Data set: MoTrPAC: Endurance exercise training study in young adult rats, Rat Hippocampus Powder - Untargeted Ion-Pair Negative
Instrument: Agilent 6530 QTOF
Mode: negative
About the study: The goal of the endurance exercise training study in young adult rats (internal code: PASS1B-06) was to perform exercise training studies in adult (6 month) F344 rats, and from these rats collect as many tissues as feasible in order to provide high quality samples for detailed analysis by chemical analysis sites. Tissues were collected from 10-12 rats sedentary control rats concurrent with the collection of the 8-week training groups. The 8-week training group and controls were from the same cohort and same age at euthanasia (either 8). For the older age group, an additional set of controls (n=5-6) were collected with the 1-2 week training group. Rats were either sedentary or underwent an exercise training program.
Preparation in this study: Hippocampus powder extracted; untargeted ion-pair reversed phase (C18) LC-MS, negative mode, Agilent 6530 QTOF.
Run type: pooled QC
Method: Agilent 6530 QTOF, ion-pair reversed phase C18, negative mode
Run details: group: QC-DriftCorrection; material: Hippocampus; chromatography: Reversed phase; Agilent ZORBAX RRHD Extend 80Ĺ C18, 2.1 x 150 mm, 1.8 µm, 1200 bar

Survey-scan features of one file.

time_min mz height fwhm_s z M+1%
14.79 570.329 3.4e3 18 - -
14.79 1094.631 2.5e3 6 1 58
14.79 894.457 2.2e3 7 - -
14.79 822.611 1.9e3 18 - -
14.79 554.300 1.9e3 21 - -
14.79 725.227 1.8e3 7 - -
14.79 945.476 1.4e3 7 - -
14.79 883.617 1.3e3 8 - -
14.79 1052.433 1.3e3 7 - -
14.82 557.384 3.2e3 6 - -
14.82 495.297 1.6e3 31 - -
14.84 673.307 2.7e3 8 - -
14.84 533.248 2.2e3 8 - -
14.84 613.231 1.8e3 6 - -
14.84 879.471 1.7e3 6 - -
14.84 492.130 1.7e3 10 - -
14.84 496.106 1.6e3 9 - -
14.84 738.223 1.5e3 6 - -
14.84 882.553 1.4e3 8 - -
14.84 984.927 1.2e3 10 - -
14.84 561.318 1.1e3 10 - -
14.84 637.310 1.0e3 9 - -
14.84 928.223 1.0e3 8 - -
14.85 928.020 4.2e3 8 - -
14.85 654.257 4.1e3 3 - -
14.85 980.947 3.4e3 10 - -
14.85 586.218 3.2e3 5 - -
14.85 651.329 3.1e3 8 - -
14.85 834.447 2.7e3 6 1 41
14.85 699.402 2.6e3 5 - -
14.85 840.127 2.2e3 8 - -
14.85 721.361 2.1e3 6 - -
14.85 659.372 2.0e3 7 - -
14.85 953.425 1.9e3 8 - -
14.85 664.239 1.9e3 7 - -
14.85 554.261 1.7e3 8 - -
14.85 576.334 1.5e3 9 - -
14.85 1089.914 1.5e3 7 - -
14.85 843.250 1.4e3 8 - -
14.85 818.437 1.4e3 7 - -
14.85 790.420 1.3e3 7 - -
14.85 586.284 1.2e3 7 - -
14.85 823.553 1.2e3 10 - -
14.85 933.361 1.2e3 8 - -
14.85 592.212 1.0e3 6 - -
14.85 1195.941 1.0e3 8 - -
14.87 919.957 2.1e3 10 - -
14.87 489.155 2.0e3 10 - -
14.87 848.389 2.0e3 7 1 56
14.87 731.569 1.5e3 10 - -
14.87 1038.394 1.2e3 8 - -
14.87 727.538 1.2e3 10 1 63
14.90 665.045 4.4e3 10 1 23
14.90 750.016 4.3e3 10 - -
14.90 834.988 2.8e3 9 1 29
14.90 667.575 2.4e3 8 1 46
14.90 1004.930 2.0e3 8 1 67
14.90 758.280 1.6e3 8 - -
14.90 367.189 1.6e3 6 - -
14.90 741.754 1.3e3 10 - -
14.90 787.551 1.3e3 9 - -
14.90 663.266 1.2e3 6 - -
14.90 674.310 1.2e3 8 1 66
14.90 390.283 1.1e3 10 - -
14.90 836.389 1.1e3 9 - -
14.90 571.811 1.0e3 10 - -
14.90 584.297 1.0e3 7 - -
14.92 872.388 4.6e3 9 1 47
14.92 892.451 3.7e3 9 1 51
14.92 949.095 3.7e3 6 1 39
14.92 691.209 3.2e3 9 1 38
14.92 957.359 2.5e3 10 1 53
14.92 570.247 2.4e3 6 - -
14.92 1034.065 2.4e3 10 1 42
14.92 435.178 2.3e3 4 - -
14.92 994.279 2.2e3 6 - -
14.92 621.260 2.0e3 4 - -
14.92 1042.330 1.9e3 9 - -
14.92 303.210 1.6e3 4 - -
14.92 467.275 1.6e3 8 - -
14.92 977.420 1.6e3 8 1 45
14.92 1127.300 1.5e3 6 - -
14.92 402.266 1.1e3 10 - -
14.92 634.233 1.0e3 5 - -
14.92 981.948 9.7e2 10 - -
14.94 864.125 4.3e3 10 1 33
14.94 1049.484 4.2e3 6 1 75
14.94 496.277 4.0e3 10 1 37
14.94 688.236 3.0e3 10 1 31
14.94 1091.527 2.5e3 7 1 70
14.94 711.272 2.4e3 10 1 57
14.94 1071.466 2.3e3 8 1 49
14.94 799.216 1.9e3 12 - -
14.94 884.187 1.9e3 9 - -
14.94 1119.036 1.8e3 10 - -
14.94 1156.434 1.5e3 6 - -
14.94 340.178 1.4e3 6 - -
14.94 969.160 1.3e3 7 - -
14.94 1176.502 1.2e3 4 - -
14.94 378.212 1.1e3 4 - -
